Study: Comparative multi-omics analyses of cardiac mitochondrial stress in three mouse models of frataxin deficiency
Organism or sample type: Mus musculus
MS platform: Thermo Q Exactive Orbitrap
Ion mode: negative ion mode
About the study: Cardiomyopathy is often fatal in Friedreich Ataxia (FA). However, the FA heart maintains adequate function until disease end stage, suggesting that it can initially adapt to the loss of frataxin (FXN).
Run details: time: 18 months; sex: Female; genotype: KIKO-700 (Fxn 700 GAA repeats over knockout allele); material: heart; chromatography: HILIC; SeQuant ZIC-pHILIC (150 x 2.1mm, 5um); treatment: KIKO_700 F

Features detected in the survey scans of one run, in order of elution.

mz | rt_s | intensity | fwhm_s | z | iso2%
192.988 | 721 | 1.8e4 | 11 | - | -
190.051 | 721 | 1.6e4 | 18 | - | -
347.038 | 722 | 1.6e5 | 11 | - | -
475.062 | 722 | 1.1e5 | 10 | - | -
595.021 | 722 | 7.2e4 | 13 | - | -
303.048 | 722 | 6.5e4 | 11 | - | -
767.034 | 722 | 3.3e4 | 11 | - | -
187.098 | 722 | 3.2e4 | 62 | - | -
828.066 | 722 | 2.5e4 | 7 | - | -
192.030 | 722 | 2.5e4 | 66 | - | -
179.997 | 722 | 2.0e4 | 28 | - | -
185.118 | 722 | 1.8e4 | 47 | - | -
300.049 | 723 | 1.2e5 | 27 | - | -
538.979 | 723 | 1.0e5 | 11 | - | -
573.039 | 723 | 1.0e5 | 10 | - | -
709.030 | 723 | 9.8e4 | 11 | - | -
71.014 | 723 | 8.0e4 | 41 | - | -
390.044 | 723 | 6.7e4 | 13 | - | -
310.994 | 723 | 5.5e4 | 13 | - | -
150.991 | 723 | 5.0e4 | 192 | - | -
266.089 | 723 | 4.0e4 | 44 | - | -
85.757 | 723 | 3.8e4 | 13 | - | -
268.937 | 723 | 3.3e4 | 13 | - | -
326.989 | 723 | 3.1e4 | 13 | - | -
195.041 | 723 | 2.1e4 | 21 | - | -
115.023 | 723 | 1.8e4 | 25 | - | -
211.001 | 724 | 7.3e4 | 23 | - | -
459.031 | 724 | 4.6e4 | 13 | - | -
268.974 | 724 | 2.9e4 | 14 | - | -
204.030 | 724 | 2.6e4 | 27 | - | -
881.039 | 724 | 2.5e4 | 7 | - | -
192.066 | 724 | 2.4e4 | 68 | - | -
194.046 | 724 | 2.1e4 | 46 | - | -
234.002 | 726 | 3.4e4 | 19 | - | -
620.126 | 726 | 2.5e4 | 6 | - | -
164.994 | 726 | 2.5e4 | 56 | - | -
132.038 | 726 | 2.3e4 | 27 | - | -
137.940 | 726 | 1.9e4 | 43 | - | -
157.025 | 726 | 1.8e4 | 14 | - | -
415.041 | 727 | 1.3e5 | 11 | - | -
730.077 | 727 | 4.7e4 | 10 | - | -
383.015 | 727 | 3.7e4 | 16 | - | -
354.026 | 727 | 3.7e4 | 15 | - | -
311.015 | 727 | 2.6e4 | 20 | - | -
404.059 | 727 | 2.5e4 | 11 | - | -
144.981 | 727 | 1.9e4 | 10 | - | -
112.047 | 727 | 1.8e4 | 23 | - | -
139.023 | 727 | 1.8e4 | 33 | - | -
313.018 | 727 | 1.8e4 | 11 | - | -
96.020 | 727 | 1.4e4 | 17 | - | -
182.013 | 728 | 1.2e5 | 20 | - | -
174.032 | 728 | 5.3e4 | 9 | - | -
199.170 | 728 | 2.6e4 | 59 | - | -
368.036 | 728 | 2.5e4 | 5 | - | -
144.038 | 728 | 1.7e4 | 10 | - | -
114.003 | 728 | 1.7e4 | 33 | - | -
208.061 | 728 | 1.6e4 | 54 | - | -
175.051 | 728 | 1.6e4 | 10 | - | -
448.113 | 729 | 9.2e4 | 15 | - | -
268.983 | 729 | 9.0e4 | 19 | - | -
554.055 | 729 | 6.8e4 | 6 | - | -
334.007 | 729 | 4.3e4 | 19 | - | -
171.040 | 729 | 4.0e4 | 20 | - | -
175.038 | 729 | 3.1e4 | 11 | - | -
158.127 | 729 | 1.5e4 | 8 | - | -
218.067 | 729 | 1.4e4 | 9 | - | -
495.042 | 731 | 1.5e5 | 10 | 1 | -
264.018 | 731 | 3.3e4 | 10 | - | -
576.038 | 731 | 3.1e4 | 5 | - | -
440.047 | 731 | 2.8e4 | 12 | - | -
475.046 | 731 | 2.8e4 | 10 | - | -
189.040 | 731 | 1.5e4 | 8 | - | -
179.014 | 732 | 9.7e4 | 91 | - | -
250.973 | 732 | 6.6e4 | 13 | - | -
404.024 | 732 | 6.2e4 | 12 | - | -
495.101 | 732 | 4.4e4 | 13 | 2 | -
155.010 | 732 | 1.9e4 | 8 | - | -
152.072 | 732 | 1.5e4 | 18 | - | -
593.078 | 733 | 4.8e4 | 9 | - | -
307.997 | 733 | 2.5e4 | 12 | - | -
615.059 | 733 | 2.3e4 | 8 | - | -
128.042 | 733 | 2.0e4 | 18 | - | -
161.010 | 733 | 1.7e4 | 13 | - | -
273.038 | 733 | 1.6e4 | 8 | - | -
366.067 | 734 | 6.2e4 | 10 | - | -
514.068 | 734 | 3.6e4 | 9 | - | -
150.001 | 734 | 3.4e4 | 13 | - | -
384.078 | 734 | 2.7e4 | 6 | - | -
118.041 | 734 | 2.2e4 | 41 | - | -
373.029 | 734 | 1.9e4 | 9 | - | -
176.936 | 734 | 1.5e4 | 9 | - | -
120.981 | 736 | 8.5e4 | 12 | - | -
443.046 | 736 | 5.0e4 | 9 | - | -
192.991 | 736 | 4.2e4 | 20 | - | -
632.099 | 736 | 3.1e4 | 6 | - | -
211.026 | 736 | 2.9e4 | 10 | - | -
332.075 | 736 | 2.5e4 | 14 | - | -
100.988 | 736 | 1.9e4 | 14 | - | -
119.039 | 736 | 1.8e4 | 14 | - | -
426.007 | 736 | 1.8e4 | 9 | - | -
188.035 | 736 | 1.8e4 | 17 | - | -
239.140 | 736 | 1.7e4 | 14 | - | -
119.031 | 736 | 1.6e4 | 14 | - | -
308.005 | 736 | 1.5e4 | 5 | - | -
391.032 | 737 | 3.8e4 | 17 | - | -
314.013 | 737 | 2.5e4 | 9 | - | -
351.047 | 737 | 2.4e4 | 9 | - | -
147.036 | 737 | 1.9e4 | 12 | - | -
113.989 | 737 | 1.6e4 | 17 | - | -
327.114 | 737 | 1.6e4 | 9 | - | -
137.967 | 737 | 1.3e4 | 14 | - | -
152.010 | 738 | 2.7e4 | 15 | - | -
466.110 | 738 | 2.6e4 | 6 | - | -
147.025 | 738 | 2.3e4 | 10 | - | -
191.013 | 738 | 1.8e4 | 10 | - | -
112.048 | 738 | 1.8e4 | 18 | - | -
201.052 | 738 | 1.6e4 | 18 | - | -
613.139 | 740 | 1.4e5 | 14 | 1 | -
127.999 | 740 | 8.5e4 | 27 | - | -
409.043 | 740 | 6.5e4 | 18 | - | -
387.117 | 740 | 5.2e4 | 15 | - | -
325.014 | 740 | 4.5e4 | 14 | - | -
515.055 | 740 | 4.0e4 | 9 | - | -
130.998 | 740 | 3.5e4 | 15 | - | -
637.058 | 740 | 2.9e4 | 8 | - | -
277.057 | 740 | 2.2e4 | 13 | - | -
116.972 | 740 | 1.9e4 | 23 | - | -
129.014 | 740 | 1.9e4 | 14 | - | -
165.056 | 740 | 1.7e4 | 28 | - | -
125.044 | 740 | 1.6e4 | 20 | - | -
174.992 | 741 | 4.7e4 | 56 | - | -
83.014 | 741 | 4.4e4 | 20 | - | -
218.006 | 741 | 3.0e4 | 46 | - | -
454.063 | 741 | 2.9e4 | 10 | - | -
203.067 | 741 | 2.7e4 | 25 | - | -
408.047 | 741 | 2.2e4 | 14 | - | -
273.023 | 741 | 2.1e4 | 10 | - | -
194.906 | 741 | 2.0e4 | 15 | - | -
116.043 | 741 | 1.9e4 | 28 | - | -
175.051 | 741 | 1.5e4 | 9 | - | -
508.012 | 741 | 1.4e4 | 5 | - | -
85.029 | 742 | 1.2e5 | 20 | - | -
134.895 | 742 | 6.5e4 | 19 | - | -
453.065 | 742 | 4.9e4 | 10 | - | -
167.046 | 742 | 4.7e4 | 418 | - | -
186.041 | 742 | 4.4e4 | 12 | - | -
165.067 | 742 | 3.7e4 | 91 | - | -
448.004 | 742 | 3.3e4 | 9 | - | -
361.018 | 742 | 2.9e4 | 10 | - | -
168.991 | 742 | 2.4e4 | 14 | - | -
261.016 | 742 | 2.2e4 | 10 | - | -
169.098 | 742 | 1.8e4 | 51 | - | -
208.054 | 742 | 1.7e4 | 30 | - | -
145.041 | 742 | 1.6e4 | 10 | - | -
165.040 | 743 | 1.3e5 | 20 | - | -
435.054 | 743 | 6.6e4 | 10 | - | -
112.012 | 743 | 2.4e4 | 22 | - | -
223.020 | 743 | 1.9e4 | 14 | - | -
162.077 | 743 | 1.8e4 | 76 | - | -
181.050 | 743 | 1.6e4 | 6 | - | -
379.028 | 743 | 1.5e4 | 9 | - | -
153.055 | 743 | 1.5e4 | 13 | - | -
144.038 | 743 | 1.3e4 | 8 | - | -
207.014 | 745 | 1.1e5 | 18 | - | -
99.006 | 745 | 8.9e4 | 57 | - | -
628.055 | 745 | 5.7e4 | 8 | - | -
325.031 | 745 | 2.5e4 | 10 | - | -
136.892 | 745 | 2.3e4 | 19 | - | -
147.024 | 745 | 2.0e4 | 14 | - | -
138.028 | 745 | 1.6e4 | 15 | - | -
120.045 | 745 | 1.3e4 | 10 | - | -
369.021 | 746 | 1.2e5 | 6 | - | -
290.034 | 746 | 6.3e4 | 9 | - | -
193.024 | 746 | 5.1e4 | 18 | - | -
539.066 | 746 | 3.6e4 | 6 | - | -
76.012 | 746 | 2.9e4 | 62 | - | -
591.074 | 746 | 2.1e4 | 5 | - | -
204.999 | 746 | 2.0e4 | 18 | - | -
177.048 | 746 | 1.8e4 | 5 | - | -
143.054 | 746 | 1.7e4 | 20 | - | -
421.039 | 747 | 7.7e4 | 6 | - | -
231.027 | 747 | 5.5e4 | 10 | - | -
427.053 | 747 | 5.5e4 | 18 | - | -
439.049 | 747 | 4.7e4 | 6 | - | -
154.026 | 747 | 4.4e4 | 49 | - | -
128.031 | 747 | 4.2e4 | 20 | - | -
331.007 | 747 | 2.8e4 | 9 | - | -
349.017 | 747 | 2.7e4 | 9 | - | -
121.039 | 747 | 2.7e4 | 71 | - | -
182.009 | 747 | 2.4e4 | 13 | - | -
119.030 | 747 | 2.0e4 | 28 | - | -
109.000 | 747 | 1.9e4 | 24 | - | -
163.061 | 747 | 1.8e4 | 27 | - | -
193.035 | 747 | 1.6e4 | 8 | - | -
129.970 | 747 | 1.4e4 | 14 | - | -
106.041 | 747 | 1.4e4 | 13 | - | -
154.993 | 747 | 1.4e4 | 16 | - | -
316.034 | 749 | 1.2e5 | 19 | - | -
116.983 | 749 | 4.6e4 | 41 | - | -
519.053 | 749 | 3.9e4 | 8 | - | -
466.998 | 749 | 3.9e4 | 6 | - | -
242.047 | 749 | 2.5e4 | 19 | - | -
128.018 | 749 | 2.2e4 | 19 | - | -
171.030 | 749 | 1.6e4 | 15 | - | -
341.004 | 750 | 1.3e5 | 6 | - | -
252.018 | 750 | 7.3e4 | 8 | - | -
446.056 | 750 | 7.1e4 | 11 | 1 | -
695.086 | 750 | 6.9e4 | 9 | - | -
485.101 | 750 | 6.0e4 | 13 | - | -
245.012 | 750 | 5.6e4 | 10 | - | -
662.952 | 750 | 5.3e4 | 6 | - | -
180.030 | 750 | 3.7e4 | 58 | - | -
166.014 | 750 | 3.1e4 | 217 | - | -
738.982 | 750 | 3.0e4 | 6 | - | -
111.045 | 750 | 2.3e4 | 23 | - | -
180.041 | 750 | 1.8e4 | 19 | - | -
191.046 | 750 | 1.7e4 | 22 | - | -
542.993 | 751 | 1.4e5 | 10 | 1 | -
236.957 | 751 | 1.3e5 | 9 | - | -
326.110 | 751 | 1.2e5 | 265 | - | -
322.000 | 751 | 1.1e5 | 7 | - | -
366.960 | 751 | 7.8e4 | 6 | - | -
424.966 | 751 | 7.7e4 | 9 | - | -
640.970 | 751 | 7.3e4 | 7 | - | -
237.988 | 751 | 6.6e4 | 15 | - | -
564.975 | 751 | 4.8e4 | 6 | - | -
334.934 | 751 | 4.6e4 | 5 | - | -
396.000 | 751 | 4.4e4 | 5 | - | -
245.006 | 751 | 3.3e4 | 14 | - | -
451.027 | 751 | 2.8e4 | 11 | - | -
138.980 | 752 | 1.6e5 | 11 | - | -
402.995 | 752 | 1.2e5 | 6 | - | -
117.027 | 752 | 9.8e4 | 12 | - | -
96.965 | 752 | 9.0e4 | 5 | - | -
523.999 | 752 | 5.5e4 | 7 | - | -
154.975 | 752 | 4.3e4 | 7 | - | -
738.947 | 752 | 4.3e4 | 7 | - | -
131.091 | 752 | 3.7e4 | 64 | - | -
202.072 | 752 | 3.7e4 | 13 | - | -
353.052 | 752 | 3.1e4 | 12 | - | -
836.922 | 752 | 2.7e4 | 5 | - | -
168.066 | 752 | 2.1e4 | 113 | - | -
96.944 | 754 | 1.2e5 | 16 | - | -
194.934 | 754 | 8.7e4 | 9 | - | -
189.051 | 754 | 8.3e4 | 12 | - | -
114.936 | 754 | 7.6e4 | 191 | - | -
134.025 | 754 | 4.7e4 | 153 | - | -
155.035 | 754 | 3.9e4 | 56 | - | -
664.915 | 754 | 3.0e4 | 6 | - | -
405.982 | 754 | 2.5e4 | 6 | - | -
298.069 | 755 | 1.2e5 | 14 | - | -
791.319 | 755 | 5.1e4 | 11 | - | -
199.022 | 755 | 3.2e4 | 15 | - | -
115.051 | 755 | 3.1e4 | 68 | - | -
134.943 | 756 | 1.5e5 | 14 | - | -
152.996 | 756 | 1.2e5 | 138 | - | -
236.978 | 756 | 7.5e4 | 18 | - | -
116.712 | 756 | 3.2e4 | 9 | - | -
978.758 | 756 | 3.2e4 | 8 | - | -
190.966 | 756 | 3.1e4 | 107 | - | -
190.026 | 756 | 2.8e4 | 153 | - | -
160.040 | 756 | 2.6e4 | 10 | - | -
732.721 | 756 | 1.4e4 | 10 | - | -
203.103 | 757 | 1.2e5 | 16 | - | -
322.044 | 757 | 8.1e4 | 15 | - | -
141.019 | 757 | 5.3e4 | 28 | - | -
115.076 | 757 | 4.6e4 | 408 | - | -
140.976 | 757 | 4.3e4 | 15 | - | -
187.001 | 757 | 3.2e4 | 11 | - | -
273.038 | 757 | 3.1e4 | 14 | - | -
234.098 | 757 | 1.3e4 | 8 | - | -
684.830 | 759 | 1.4e5 | 14 | - | -
194.954 | 759 | 1.2e5 | 16 | - | -
96.994 | 759 | 1.2e5 | 16 | - | -
782.806 | 759 | 1.1e5 | 11 | - | -
194.959 | 759 | 1.1e5 | 14 | - | -
176.927 | 759 | 1.0e5 | 13 | - | -
176.944 | 759 | 8.2e4 | 10 | - | -
195.017 | 759 | 8.1e4 | 13 | - | -
135.031 | 759 | 8.0e4 | 11 | - | -
444.032 | 759 | 7.0e4 | 24 | - | -
840.306 | 759 | 5.4e4 | 10 | - | -
742.331 | 759 | 4.5e4 | 8 | - | -
902.764 | 759 | 4.4e4 | 11 | - | -
338.988 | 759 | 3.6e4 | 17 | - | -
301.080 | 759 | 3.4e4 | 6 | - | -
184.986 | 759 | 3.1e4 | 19 | - | -
371.015 | 759 | 1.7e4 | 10 | - | -
78.955 | 759 | 1.6e4 | 13 | - | -
73.233 | 759 | 1.6e4 | 14 | - | -
330.879 | 759 | 1.5e4 | 10 | - | -
152.071 | 759 | 1.4e4 | 9 | - | -
398.886 | 760 | 7.3e4 | 18 | - | -
127.004 | 760 | 6.6e4 | 101 | - | -
96.963 | 760 | 5.2e4 | 11 | - | -
194.962 | 760 | 5.1e4 | 15 | - | -
392.904 | 760 | 4.8e4 | 19 | - | -
420.021 | 760 | 4.7e4 | 9 | - | -
889.295 | 760 | 4.6e4 | 5 | - | -
880.783 | 760 | 3.9e4 | 9 | - | -
121.041 | 760 | 3.1e4 | 38 | - | -
80.963 | 760 | 2.9e4 | 11 | - | -
414.886 | 760 | 2.7e4 | 35 | - | -
117.327 | 760 | 2.4e4 | 10 | - | -
432.856 | 760 | 2.2e4 | 26 | - | -
194.873 | 761 | 6.0e4 | 11 | - | -
804.788 | 761 | 3.9e4 | 19 | - | -
436.827 | 761 | 3.6e4 | 15 | - | -
404.053 | 761 | 2.5e4 | 41 | - | -
139.004 | 762 | 4.8e4 | 303 | - | -
514.824 | 762 | 4.7e4 | 10 | - | -
316.868 | 762 | 2.7e4 | 13 | - | -
196.061 | 762 | 2.2e4 | 38 | - | -
608.836 | 764 | 9.9e4 | 26 | - | -
116.987 | 764 | 7.0e4 | 11 | - | -
624.801 | 764 | 4.4e4 | 19 | - | -
128.030 | 764 | 3.4e4 | 17 | - | -
238.981 | 764 | 3.1e4 | 26 | - | -
129.032 | 764 | 2.4e4 | 6 | - | -
256.236 | 764 | 2.1e4 | 87 | - | -
397.890 | 764 | 2.1e4 | 11 | - | -
163.061 | 764 | 2.0e4 | 283 | - | -
534.804 | 765 | 6.4e4 | 17 | - | -
138.031 | 765 | 5.3e4 | 294 | - | -
190.014 | 765 | 5.0e4 | 294 | - | -
728.794 | 765 | 4.2e4 | 25 | - | -
117.039 | 765 | 4.0e4 | 289 | - | -
414.858 | 765 | 4.0e4 | 31 | - | -
178.014 | 765 | 4.0e4 | 294 | - | -
496.863 | 765 | 3.9e4 | 15 | - | -
526.823 | 765 | 3.6e4 | 27 | - | -
632.780 | 765 | 3.2e4 | 14 | - | -
171.139 | 765 | 2.2e4 | 292 | - | -
316.909 | 765 | 2.2e4 | 13 | - | -
137.940 | 766 | 7.1e4 | 19 | - | -
706.812 | 766 | 6.4e4 | 17 | - | -
359.015 | 766 | 4.9e4 | 12 | - | -
185.082 | 766 | 3.2e4 | 289 | - | -
145.087 | 766 | 2.3e4 | 108 | - | -
125.900 | 766 | 1.7e4 | 27 | - | -
169.025 | 766 | 1.7e4 | 293 | - | -
261.038 | 767 | 7.0e4 | 15 | - | -
115.023 | 767 | 2.1e4 | 28 | - | -
144.038 | 767 | 2.0e4 | 292 | - | -
227.202 | 767 | 1.9e4 | 282 | - | -
197.057 | 767 | 1.7e4 | 24 | - | -
185.118 | 767 | 1.5e4 | 12 | - | -
454.976 | 769 | 4.7e4 | 18 | - | -
289.115 | 769 | 4.6e4 | 10 | - | -
150.001 | 769 | 3.6e4 | 9 | - | -
198.959 | 769 | 2.8e4 | 25 | - | -
574.935 | 769 | 2.4e4 | 16 | - | -
358.003 | 769 | 2.4e4 | 13 | - | -
826.769 | 769 | 2.3e4 | 12 | - | -
182.009 | 769 | 2.3e4 | 135 | - | -
181.062 | 769 | 2.1e4 | 295 | - | -
260.125 | 769 | 1.8e4 | 7 | - | -
119.039 | 769 | 1.8e4 | 20 | - | -
387.092 | 769 | 1.8e4 | 9 | - | -
160.061 | 769 | 1.7e4 | 30 | - | -
216.088 | 769 | 1.7e4 | 21 | - | -
532.842 | 770 | 1.0e5 | 30 | - | -
630.818 | 770 | 7.3e4 | 28 | - | -
194.900 | 770 | 4.0e4 | 20 | - | -
260.026 | 770 | 3.9e4 | 17 | - | -
122.976 | 770 | 2.8e4 | 18 | - | -
476.958 | 770 | 2.5e4 | 18 | - | -
308.057 | 770 | 2.3e4 | 35 | - | -
172.098 | 770 | 1.8e4 | 283 | - | -
89.046 | 770 | 1.7e4 | 187 | - | -
130.014 | 770 | 1.6e4 | 10 | - | -
178.884 | 771 | 4.3e4 | 25 | - | -
159.965 | 771 | 2.7e4 | 38 | - | -
154.975 | 771 | 2.5e4 | 17 | - | -
188.035 | 771 | 1.7e4 | 29 | - | -
168.041 | 771 | 1.5e4 | 7 | - | -
185.057 | 771 | 1.5e4 | 12 | - | -
96.960 | 773 | 3.7e4 | 22 | - | -
100.961 | 773 | 3.3e4 | 99 | - | -
221.984 | 773 | 2.3e4 | 41 | - | -
192.066 | 773 | 2.1e4 | 292 | - | -
163.051 | 773 | 2.1e4 | 118 | - | -
125.047 | 773 | 2.0e4 | 194 | - | -
428.857 | 773 | 1.7e4 | 18 | - | -
208.018 | 773 | 1.6e4 | 12 | - | -
232.902 | 773 | 1.5e4 | 20 | - | -
112.056 | 773 | 1.5e4 | 26 | - | -
102.028 | 774 | 3.4e4 | 360 | - | -
198.893 | 774 | 2.3e4 | 17 | - | -
149.989 | 774 | 2.0e4 | 17 | - | -
119.976 | 774 | 2.0e4 | 21 | - | -
117.075 | 774 | 1.9e4 | 293 | - | -
428.846 | 774 | 1.9e4 | 28 | - | -
155.010 | 774 | 1.7e4 | 20 | - | -
161.010 | 774 | 1.5e4 | 12 | - | -
629.134 | 775 | 5.8e4 | 15 | 1 | -
304.991 | 775 | 2.8e4 | 20 | - | -
222.008 | 775 | 1.9e4 | 15 | - | -
131.054 | 775 | 1.8e4 | 283 | - | -
116.972 | 775 | 1.7e4 | 25 | - | -
